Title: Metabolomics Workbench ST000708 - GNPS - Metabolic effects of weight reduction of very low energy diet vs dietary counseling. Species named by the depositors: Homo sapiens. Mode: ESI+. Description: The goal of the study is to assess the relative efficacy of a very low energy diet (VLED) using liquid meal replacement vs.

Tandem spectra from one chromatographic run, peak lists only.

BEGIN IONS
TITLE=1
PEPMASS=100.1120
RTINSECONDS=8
53.0395 3
55.0550 99
58.0662 5
83.0832 81
100.1085 100
END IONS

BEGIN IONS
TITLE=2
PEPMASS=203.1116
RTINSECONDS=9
60.0525 11
82.9995 100
101.0087 83
101.9495 33
102.0872 13
128.9549 16
142.9758 8
143.0109 8
143.0221 21
143.0531 73
161.0916 11
161.9684 21
162.0124 15
203.1122 13
END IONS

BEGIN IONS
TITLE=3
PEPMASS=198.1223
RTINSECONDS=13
85.0361 13
98.9715 36
114.0244 100
127.0820 20
156.0693 89
156.0958 3
156.1059 3
157.0056 11
181.0731 5
181.1184 9
END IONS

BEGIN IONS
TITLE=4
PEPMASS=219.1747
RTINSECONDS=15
54.9888 7
71.9547 2
98.9755 100
158.9950 14
159.0322 34
203.1413 3
219.1723 14
END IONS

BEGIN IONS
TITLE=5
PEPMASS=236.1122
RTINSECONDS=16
57.0715 5
84.0834 5
98.9739 9
99.0405 6
113.0604 10
124.0517 6
134.9869 5
158.0117 8
159.0643 100
180.1010 11
180.1225 7
194.0936 17
219.0812 4
236.1093 55
END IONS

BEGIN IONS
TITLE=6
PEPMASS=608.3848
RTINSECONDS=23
112.8945 1
133.0851 4
177.1132 4
262.7582 1
265.1632 1
308.8488 2
310.8389 2
338.6918 1
503.3023 1
510.7752 2
512.8736 1
585.2819 1
591.3550 25
608.3765 100
END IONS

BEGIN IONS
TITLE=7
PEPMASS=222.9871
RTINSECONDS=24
121.0323 4
138.9391 3
140.9358 16
149.0231 12
177.0571 6
222.9874 100
END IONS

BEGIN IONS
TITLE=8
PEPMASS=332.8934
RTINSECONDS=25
136.9395 100
234.9158 72
332.8929 30
END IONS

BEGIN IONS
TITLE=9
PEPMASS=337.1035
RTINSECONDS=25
94.9317 1
136.9390 7
136.9614 2
138.9368 20
140.9380 5
176.8747 2
178.8731 1
236.9141 17
238.9113 11
239.0671 2
239.1053 2
292.8805 1
292.8937 1
337.1024 100
END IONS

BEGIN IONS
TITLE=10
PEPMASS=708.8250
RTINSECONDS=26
136.9398 32
218.9443 25
234.9126 60
303.0322 13
316.9055 12
316.9191 42
332.8966 52
414.8947 67
512.8396 23
512.8644 22
512.8821 53
528.8453 22
610.8412 100
708.8213 64
END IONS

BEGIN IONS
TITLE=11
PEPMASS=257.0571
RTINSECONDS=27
89.0345 19
105.0351 64
115.0526 45
131.0492 26
131.0784 36
141.0706 47
144.0583 46
159.0797 62
164.0820 38
173.1233 70
173.1309 65
196.9572 100
212.9094 22
215.1001 22
END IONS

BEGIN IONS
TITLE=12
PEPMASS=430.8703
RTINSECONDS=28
136.9416 64
176.8721 9
222.9901 8
234.9156 76
332.8919 100
333.1147 2
356.8717 13
386.8177 5
430.8735 45
END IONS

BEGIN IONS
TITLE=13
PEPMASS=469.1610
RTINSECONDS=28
83.0622 3
176.8704 2
359.0588 2
378.0941 1
396.0979 7
409.0583 2
409.1582 7
452.1679 14
469.1571 100
END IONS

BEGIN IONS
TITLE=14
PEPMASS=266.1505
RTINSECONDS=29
115.0443 3
123.0238 4
133.0656 10
135.0824 5
182.0997 3
210.1353 3
224.1144 4
224.1376 5
231.1340 7
249.0710 7
249.1115 20
249.1494 6
249.1808 3
266.1514 100
END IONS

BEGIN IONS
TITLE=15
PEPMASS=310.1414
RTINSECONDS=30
88.1129 2
101.0628 3
127.0894 1
136.9413 12
209.0890 2
209.1156 3
237.1158 3
250.1759 12
275.1292 2
293.1139 4
293.1324 2
293.1845 11
293.2004 3
310.1417 100
END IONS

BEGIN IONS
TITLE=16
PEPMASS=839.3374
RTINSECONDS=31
425.1341 38
453.1656 100
839.3341 16
END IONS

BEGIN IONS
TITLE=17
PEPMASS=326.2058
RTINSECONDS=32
88.1140 55
117.0892 12
133.0617 31
147.1131 13
171.1159 7
189.0944 15
209.1501 16
266.1435 27
309.2025 43
309.2380 100
END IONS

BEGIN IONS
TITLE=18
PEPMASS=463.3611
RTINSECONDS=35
88.1123 18
119.0801 1
147.0683 1
341.0164 3
342.0003 1
342.0186 2
342.0473 2
376.2511 1
376.2761 2
414.2177 2
418.2259 3
430.0860 2
446.1145 8
463.3624 100
END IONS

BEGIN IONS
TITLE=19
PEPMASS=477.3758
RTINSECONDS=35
60.0826 2
88.1116 1
102.1280 29
119.0832 1
120.0880 1
133.0602 1
394.2429 1
428.8232 2
460.2158 2
477.3795 100
END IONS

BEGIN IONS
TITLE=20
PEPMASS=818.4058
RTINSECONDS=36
119.0845 13
135.0799 3
281.1371 6
387.1773 29
404.2047 12
415.2109 100
432.2365 52
818.4061 27
END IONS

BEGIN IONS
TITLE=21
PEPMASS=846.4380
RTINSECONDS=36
119.0854 12
135.0801 3
281.1375 7
397.1993 2
415.2100 100
432.2369 46
846.4387 24
END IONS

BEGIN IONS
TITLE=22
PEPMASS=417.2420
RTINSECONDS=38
91.0542 3
117.0698 2
119.0852 100
120.0890 66
121.0918 19
133.0655 3
135.0790 8
136.0827 7
137.0859 2
282.1399 2
283.1436 3
399.2055 4
END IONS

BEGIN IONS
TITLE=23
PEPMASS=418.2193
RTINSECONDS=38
91.0533 2
119.0850 46
120.0882 42
121.0918 13
122.0952 3
133.0644 2
135.0797 5
136.0824 2
137.0820 1
267.1127 1
279.1293 1
283.1382 1
401.1908 4
418.2178 100
END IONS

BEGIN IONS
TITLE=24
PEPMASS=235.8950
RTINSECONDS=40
58.0676 6
59.0704 2
86.0974 100
87.1004 62
END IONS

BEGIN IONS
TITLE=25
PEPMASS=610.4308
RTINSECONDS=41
86.0960 3
235.1789 100
235.2074 4
355.0728 10
593.3657 2
610.4312 19
END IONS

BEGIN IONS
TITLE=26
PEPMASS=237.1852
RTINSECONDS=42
58.0667 3
59.0690 2
86.0971 30
87.1002 27
88.1031 6
98.9744 1
159.0298 1
237.1864 100
END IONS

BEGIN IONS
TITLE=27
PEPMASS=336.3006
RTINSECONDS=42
86.0967 13
102.1272 19
235.1796 100
336.3018 4
END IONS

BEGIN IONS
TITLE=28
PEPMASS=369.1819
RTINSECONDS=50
83.0498 10
129.0668 2
133.0667 2
145.0987 3
173.0975 5
175.0149 9
257.0550 16
313.1188 100
369.1799 69
END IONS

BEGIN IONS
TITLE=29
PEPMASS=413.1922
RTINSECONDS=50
105.0734 19
111.0450 6
119.0863 20
129.0579 8
133.0642 100
135.0812 2
197.0994 7
232.9218 8
248.9876 3
263.1330 10
279.1069 11
279.1243 44
413.1939 94
END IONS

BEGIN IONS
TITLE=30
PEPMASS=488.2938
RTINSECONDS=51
74.0975 9
119.0861 47
133.0632 8
135.0791 7
135.0882 4
277.1074 11
337.1677 7
411.1820 36
415.2080 11
453.2289 25
471.2224 3
471.2352 12
471.2609 5
488.2885 100
END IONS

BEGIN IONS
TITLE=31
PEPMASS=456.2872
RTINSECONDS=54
59.0621 3
88.0765 1
88.1127 32
156.1386 3
295.1907 1
337.2083 2
344.9355 3
394.1246 1
395.9269 1
421.3280 1
439.1871 1
439.3484 1
454.7208 2
456.2830 100
END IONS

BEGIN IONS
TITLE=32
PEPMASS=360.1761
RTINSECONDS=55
105.0338 27
163.0751 100
343.1552 18
360.1815 5
END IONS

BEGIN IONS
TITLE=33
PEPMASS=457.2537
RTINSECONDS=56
59.0625 10
71.0870 5
119.0840 6
133.0986 6
159.1191 6
161.1301 30
180.9786 37
198.9900 18
311.1177 10
337.2056 13
423.2394 34
440.2653 53
440.2975 6
457.2555 100
END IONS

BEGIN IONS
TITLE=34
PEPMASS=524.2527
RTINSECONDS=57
331.1285 12
339.0418 3
377.0916 7
387.1914 8
395.0998 25
433.1494 10
451.1628 100
507.2303 7
524.2550 12
END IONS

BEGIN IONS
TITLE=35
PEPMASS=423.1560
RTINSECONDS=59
85.0285 3
154.9282 1
175.0140 1
180.9790 1
198.9891 2
214.9892 2
293.0388 1
318.9372 1
349.0923 1
349.1141 1
350.1007 5
362.8962 1
406.1649 11
423.1547 100
END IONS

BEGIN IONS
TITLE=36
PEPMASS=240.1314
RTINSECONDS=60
85.0410 49
101.9466 3
127.0866 84
149.0229 11
157.1018 7
177.0491 8
180.9709 6
198.0869 8
198.1109 12
223.1814 17
240.1322 100
END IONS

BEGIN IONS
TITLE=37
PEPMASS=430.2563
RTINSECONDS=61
88.1135 100
119.0872 7
133.0642 31
133.0934 8
227.1791 7
251.1266 7
256.9621 7
279.1108 15
370.1364 6
385.1997 13
413.1906 14
413.2110 7
413.2526 7
430.2548 42
END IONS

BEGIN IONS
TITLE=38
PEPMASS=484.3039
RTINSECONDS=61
83.0907 3
88.1147 23
89.0578 9
100.1129 9
133.0698 7
133.0870 14
177.1122 14
185.1888 10
229.2183 20
273.2384 4
327.1969 10
327.2149 7
467.3579 100
484.3077 60
END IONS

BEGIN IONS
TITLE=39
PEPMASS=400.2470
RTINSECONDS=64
85.0301 11
88.0744 4
88.1130 100
119.0881 10
120.0893 4
133.0643 17
159.1135 5
187.1067 6
233.1156 18
237.2092 5
337.1997 6
341.2584 4
383.1841 7
400.2465 43
END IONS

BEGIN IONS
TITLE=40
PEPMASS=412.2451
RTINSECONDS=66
55.0604 2
83.0849 17
100.1132 100
149.0197 4
231.9554 7
245.1173 13
250.8706 3
307.9154 6
325.2900 6
352.1837 18
412.2455 68
END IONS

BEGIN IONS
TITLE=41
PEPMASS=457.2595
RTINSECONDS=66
59.0611 8
133.0981 29
156.1328 7
161.1352 21
161.1513 17
180.9796 10
337.2004 100
396.9119 12
396.9330 9
397.1566 12
397.2128 23
397.2438 15
423.2434 45
440.2674 45
END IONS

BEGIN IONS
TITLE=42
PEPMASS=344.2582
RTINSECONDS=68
98.9852 20
152.0611 7
153.0689 9
157.1007 25
174.9919 16
215.0241 9
233.0394 5
251.0011 17
309.2202 8
327.0072 39
327.0771 100
327.1166 5
327.2505 5
344.2575 11
END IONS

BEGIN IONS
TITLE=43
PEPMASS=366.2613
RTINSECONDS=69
88.1128 100
223.1119 10
279.0916 15
324.1927 3
331.2773 4
348.2857 8
349.1892 4
349.2710 7
END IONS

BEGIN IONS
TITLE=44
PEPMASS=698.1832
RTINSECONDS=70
521.1316 8
521.1555 2
594.1702 15
638.1560 100
656.1523 6
698.1731 44
END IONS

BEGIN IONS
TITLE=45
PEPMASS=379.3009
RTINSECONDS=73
89.0548 2
100.1155 4
127.0892 9
154.9302 29
196.9406 18
214.9515 100
256.9659 17
256.9982 6
257.0068 10
258.9507 24
258.9750 27
318.9508 7
318.9823 5
319.0012 2
END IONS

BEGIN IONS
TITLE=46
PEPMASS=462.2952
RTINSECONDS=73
73.0484 7
133.0671 7
147.0678 7
207.0395 27
250.1110 7
281.0544 9
341.0168 72
341.0423 6
403.2165 23
403.2383 13
429.0733 56
429.1017 26
445.1166 72
462.2966 100
END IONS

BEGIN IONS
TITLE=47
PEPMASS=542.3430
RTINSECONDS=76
88.1167 51
100.1139 48
133.0647 55
133.0848 65
177.1169 49
231.0917 86
249.1106 96
291.1623 46
337.2730 68
371.2165 77
371.2334 100
483.2339 62
483.2444 51
525.3990 62
END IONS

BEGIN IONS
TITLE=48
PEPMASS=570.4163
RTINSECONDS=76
119.0863 3
146.9837 10
184.0711 10
227.1983 88
365.2658 10
387.2398 13
465.2325 9
465.2614 3
509.3801 2
511.2414 33
511.2724 2
524.3003 2
553.3906 24
570.4124 100
END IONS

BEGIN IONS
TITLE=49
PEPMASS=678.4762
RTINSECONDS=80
133.0855 2
291.2308 2
335.2572 2
558.1737 2
559.1695 2
616.1753 3
617.1787 12
618.1771 74
661.4533 14
678.4717 100
END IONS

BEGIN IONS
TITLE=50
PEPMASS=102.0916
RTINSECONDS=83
60.0473 100
60.0838 13
102.0925 64
END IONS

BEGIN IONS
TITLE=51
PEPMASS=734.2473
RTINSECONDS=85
557.1625 4
594.1586 2
616.1723 100
638.1540 17
656.1572 2
674.1287 3
674.2303 21
734.2441 11
END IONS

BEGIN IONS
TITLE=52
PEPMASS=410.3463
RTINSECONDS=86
71.0896 3
85.0961 9
89.0655 9
133.0860 23
150.0293 5
239.1481 100
268.1703 6
309.1849 7
350.1672 50
393.3147 48
393.3276 73
END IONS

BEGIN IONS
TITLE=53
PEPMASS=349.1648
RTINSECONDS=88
84.0815 6
98.9745 9
149.0203 9
247.1144 15
265.1610 23
289.1173 12
308.1853 8
314.2232 8
332.2804 4
349.1663 100
END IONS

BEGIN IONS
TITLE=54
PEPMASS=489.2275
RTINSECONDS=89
59.0643 13
105.0698 97
105.0840 19
119.0514 33
157.0965 12
229.0816 11
249.1034 24
369.1623 62
369.1790 14
383.1382 36
392.3440 100
429.0899 15
429.2158 57
472.2864 10
END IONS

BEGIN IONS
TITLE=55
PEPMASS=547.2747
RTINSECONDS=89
59.0625 11
119.0842 12
133.0846 7
383.1392 60
404.2303 5
425.1533 14
425.1768 5
427.1118 4
427.1430 11
427.1656 5
486.3356 4
487.1918 4
530.3784 49
547.2732 100
END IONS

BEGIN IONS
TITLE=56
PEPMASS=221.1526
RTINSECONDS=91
62.9824 41
82.9971 54
100.9717 22
100.9817 22
101.0134 67
133.1031 71
143.0572 71
151.1164 45
160.9494 19
161.0085 19
161.0996 100
165.0615 19
165.0841 47
193.1716 17
END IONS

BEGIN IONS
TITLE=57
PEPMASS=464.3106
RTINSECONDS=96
147.0672 9
207.0274 7
299.9360 3
341.0192 6
343.0074 11
343.0265 3
405.2247 7
405.2551 19
431.0821 17
447.1149 43
447.1768 24
464.3073 100
END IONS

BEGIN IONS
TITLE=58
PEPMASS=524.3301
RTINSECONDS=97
98.9755 3
182.9948 9
184.0719 10
185.0771 2
321.2082 27
327.2029 2
363.2363 1
405.2184 3
451.1735 2
465.2545 40
465.2878 2
483.1649 1
522.6629 2
524.3281 100
END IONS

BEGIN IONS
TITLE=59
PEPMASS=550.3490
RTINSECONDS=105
119.0848 16
133.0650 4
135.0795 3
184.0717 39
221.0835 2
235.1471 2
237.1626 12
279.1171 4
297.1313 2
309.1341 6
413.1917 4
533.2135 2
533.2857 42
550.3415 100
END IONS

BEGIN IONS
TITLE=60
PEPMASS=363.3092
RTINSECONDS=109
89.0602 15
149.0247 16
195.1188 52
195.1384 22
198.9742 13
241.0201 16
242.9486 21
242.9674 15
242.9897 67
280.1668 32
303.0263 13
328.2421 31
345.2941 14
363.3052 100
END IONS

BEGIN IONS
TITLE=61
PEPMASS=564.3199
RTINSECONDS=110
88.1129 14
100.1120 6
119.0830 7
133.0656 7
235.1463 31
237.1613 4
331.1442 17
413.1859 5
435.1668 12
465.2318 6
547.2437 9
547.2755 12
547.3180 19
564.3192 100
END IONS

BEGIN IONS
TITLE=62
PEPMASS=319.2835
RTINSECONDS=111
98.9816 73
154.9343 30
203.8516 12
214.9584 60
235.1240 100
END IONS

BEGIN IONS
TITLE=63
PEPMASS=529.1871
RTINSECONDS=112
104.1081 4
162.9469 7
327.2865 9
473.1046 2
473.1377 67
488.2328 5
492.2930 2
492.3315 3
492.3684 5
529.1926 100
END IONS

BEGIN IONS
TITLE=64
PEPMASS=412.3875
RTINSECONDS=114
59.0616 43
87.0476 7
88.1166 21
100.1121 42
193.0626 7
325.2326 4
352.2326 37
353.2399 14
359.3006 14
370.1836 19
395.2237 35
395.2607 100
395.3198 56
395.4145 10
END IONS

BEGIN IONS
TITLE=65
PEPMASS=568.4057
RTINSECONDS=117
184.0724 10
492.3400 6
510.3529 100
568.4067 12
END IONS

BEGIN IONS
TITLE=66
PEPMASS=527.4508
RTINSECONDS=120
89.0609 22
90.0644 4
133.0854 38
134.0897 12
177.1109 16
178.1160 7
221.1375 4
222.1419 3
239.1461 4
327.2002 96
328.2037 100
510.1833 6
510.4049 42
525.7468 3
END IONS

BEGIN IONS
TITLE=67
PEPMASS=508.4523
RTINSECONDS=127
88.1123 15
147.0221 5
321.0317 6
322.0297 11
323.0324 17
377.0891 8
378.0946 31
379.0945 48
434.1632 10
435.1574 34
435.1866 4
491.2206 100
491.2877 9
508.4581 47
END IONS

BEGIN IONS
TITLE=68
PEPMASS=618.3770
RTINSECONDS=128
88.1130 25
531.2719 2
559.1698 1
616.4008 1
618.3750 100
END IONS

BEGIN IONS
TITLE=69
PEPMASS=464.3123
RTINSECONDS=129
88.1122 10
147.0672 2
207.0358 4
292.2984 22
310.3091 15
341.0074 2
342.0090 2
343.0190 2
390.2747 7
429.0841 2
431.0813 9
446.3063 14
447.1157 6
464.3155 100
END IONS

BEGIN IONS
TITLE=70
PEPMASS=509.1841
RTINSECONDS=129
88.1134 4
223.0498 10
271.2043 6
279.1082 6
324.0456 4
379.0881 11
380.0954 5
380.1097 4
397.0660 11
435.1618 9
436.1524 5
453.1157 32
492.2212 13
509.1818 100
END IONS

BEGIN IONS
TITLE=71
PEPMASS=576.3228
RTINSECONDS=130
88.1133 18
119.0855 12
133.0646 3
235.1475 1
263.1265 5
307.1200 1
397.2021 5
411.1790 3
433.1428 1
516.2097 1
531.2703 31
574.4719 1
574.4952 1
576.3217 100
END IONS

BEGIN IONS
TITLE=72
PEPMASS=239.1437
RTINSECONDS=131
84.0425 6
84.0825 22
85.0403 5
105.0336 23
105.0433 4
110.0214 8
127.0524 11
138.0334 5
152.0702 5
155.0945 5
163.0750 17
170.0827 22
197.1019 26
239.1408 100
END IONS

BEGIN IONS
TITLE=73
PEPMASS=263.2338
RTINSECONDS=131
82.9985 48
91.0534 13
101.0078 79
101.9512 22
135.1131 13
143.0178 16
143.0302 26
143.0549 98
162.0079 51
193.1925 15
203.0707 21
203.1078 100
221.1096 12
263.2311 44
END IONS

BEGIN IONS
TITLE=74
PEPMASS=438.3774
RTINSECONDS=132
89.0614 13
133.0849 20
151.0924 3
177.1112 6
195.1231 3
221.1430 2
239.1482 96
378.1952 5
421.3494 51
438.3746 100
END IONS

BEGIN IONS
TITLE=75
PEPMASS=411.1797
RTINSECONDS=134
133.0651 7
306.1323 4
308.1564 8
310.1669 100
327.0629 3
328.1883 2
351.1846 3
351.1984 6
351.2144 7
370.1989 28
370.2354 2
411.1779 32
END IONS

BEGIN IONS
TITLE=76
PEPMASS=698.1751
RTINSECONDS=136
521.1315 12
579.1185 2
594.1668 12
638.1501 100
638.1985 6
698.1780 47
END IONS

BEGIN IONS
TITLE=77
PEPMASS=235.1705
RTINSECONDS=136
57.0703 4
86.0970 16
123.0431 3
134.0665 1
179.1055 13
193.0648 2
218.1086 2
235.1724 100
END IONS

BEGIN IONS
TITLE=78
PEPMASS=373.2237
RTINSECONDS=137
215.1653 10
263.2343 5
264.2383 5
271.9386 52
295.1938 100
296.2066 6
338.2816 18
355.2191 25
356.1054 12
356.1167 28
357.0585 47
373.2290 32
END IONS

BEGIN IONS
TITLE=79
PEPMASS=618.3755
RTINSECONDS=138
88.1121 17
454.2312 5
499.1421 2
499.1609 2
500.1494 2
500.1693 3
558.1481 3
558.4355 6
558.4666 2
559.1652 23
559.1981 2
616.2089 4
616.2305 3
618.3720 100
END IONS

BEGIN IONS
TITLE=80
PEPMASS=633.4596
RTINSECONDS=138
102.1262 2
355.2878 3
377.1973 5
534.2935 2
573.4140 100
591.4263 3
616.1748 31
631.4323 2
END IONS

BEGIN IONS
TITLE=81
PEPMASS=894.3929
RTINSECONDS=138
521.1345 4
594.1622 10
638.1528 88
656.1562 3
894.3958 100
END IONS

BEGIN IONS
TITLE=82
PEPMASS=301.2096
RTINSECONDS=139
132.9279 1
180.9761 40
181.0176 2
188.9889 1
189.0034 2
198.9872 2
200.0518 5
213.1454 2
241.0347 5
241.1495 5
301.2134 100
END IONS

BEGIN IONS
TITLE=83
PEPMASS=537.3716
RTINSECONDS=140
125.0014 20
147.0194 34
281.0500 24
282.0521 21
321.0282 31
377.0903 100
433.1406 18
433.1677 10
450.2643 18
477.1759 11
477.2570 24
528.8600 67
528.8781 14
537.3768 13
END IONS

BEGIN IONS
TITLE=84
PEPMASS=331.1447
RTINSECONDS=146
91.0559 12
92.0557 6
98.9845 20
149.0226 15
150.0270 13
176.9814 7
205.0968 11
206.0870 10
220.1228 91
235.1477 69
252.9961 12
281.1036 5
314.1428 14
331.1443 100
END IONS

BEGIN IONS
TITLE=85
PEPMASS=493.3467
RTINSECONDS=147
85.1023 14
257.0758 33
308.1106 32
363.1715 22
364.1705 42
364.1912 15
377.0860 48
406.2371 51
420.2402 24
420.2489 21
476.3212 62
484.8333 100
484.8669 34
493.3488 97
END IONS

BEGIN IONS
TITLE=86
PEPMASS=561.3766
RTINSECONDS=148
59.0609 2
441.1661 1
459.2052 1
479.1924 8
559.5031 1
561.3732 100
END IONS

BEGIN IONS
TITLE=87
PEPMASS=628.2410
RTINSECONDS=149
220.1833 3
221.0858 1
221.1363 4
415.2367 3
415.2582 11
518.2554 5
611.4460 4
611.4734 21
616.1847 3
628.2369 100
END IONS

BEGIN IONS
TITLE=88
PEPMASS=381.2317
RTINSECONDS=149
172.9418 6
215.0005 2
260.9494 7
260.9695 5
321.2108 100
381.2342 25
END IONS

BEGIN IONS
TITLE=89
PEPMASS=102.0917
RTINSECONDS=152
58.0673 2
60.0472 100
60.0840 12
102.0927 68
END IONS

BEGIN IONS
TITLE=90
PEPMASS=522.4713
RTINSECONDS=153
88.1129 35
378.0952 4
379.0921 2
379.1059 4
435.1545 1
462.2216 4
463.2661 2
505.2196 8
505.2509 10
522.4748 100
END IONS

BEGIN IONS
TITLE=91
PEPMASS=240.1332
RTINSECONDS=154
84.0801 1
85.0403 59
127.0861 72
127.1004 11
149.0323 6
156.0751 6
180.9755 9
198.0919 11
198.1251 3
240.1348 100
END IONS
